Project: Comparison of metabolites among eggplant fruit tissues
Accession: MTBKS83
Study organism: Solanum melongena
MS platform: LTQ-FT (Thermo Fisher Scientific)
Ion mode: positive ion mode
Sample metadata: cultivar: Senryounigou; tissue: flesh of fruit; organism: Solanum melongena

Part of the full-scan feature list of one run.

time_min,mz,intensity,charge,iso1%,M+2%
13.77,405.455,3.9e2,-,-,-
13.77,266.227,3.5e2,-,-,-
13.77,810.305,3.3e2,-,-,-
13.82,405.209,3.7e2,-,-,-
13.87,207.112,1.0e3,-,-,-
13.87,376.032,8.4e2,-,-,-
13.87,1118.596,4.4e2,-,-,-
13.92,378.016,1.2e3,-,-,-
13.92,1139.566,5.7e2,-,-,-
13.92,389.161,5.3e2,-,-,-
13.92,550.830,3.9e2,-,-,-
13.97,810.461,1.5e3,-,-,-
13.97,603.218,1.2e3,-,-,-
13.97,1119.818,9.1e2,-,-,-
13.97,378.029,8.1e2,-,-,-
13.97,470.357,5.2e2,-,-,-
13.97,1102.827,4.7e2,-,-,-
14.01,609.243,1.2e3,-,-,-
14.01,1102.578,8.2e2,-,-,-
14.01,551.340,4.4e2,-,-,-
14.06,1266.781,2.4e3,-,-,-
14.06,811.920,2.1e3,-,-,-
14.06,609.267,1.7e3,-,-,-
14.06,166.085,1.4e3,-,-,-
14.06,723.178,1.1e3,-,-,-
14.06,1102.619,1.0e3,-,-,-
14.06,166.085,8.7e2,-,-,-
14.06,1124.704,6.9e2,-,-,-
14.11,379.039,1.7e3,-,-,-
14.11,610.259,1.0e3,-,-,-
14.11,1118.638,8.9e2,1,81,-
14.15,463.135,1.4e3,-,-,-
14.15,810.394,1.2e3,-,-,-
14.15,812.420,8.3e2,-,-,-
14.15,198.185,7.3e2,-,-,-
14.15,1101.861,5.9e2,-,-,-
14.15,377.032,4.8e2,-,-,-
14.20,705.166,1.0e3,-,-,-
14.20,235.177,1.0e3,-,-,-
14.20,810.481,4.1e2,-,-,-
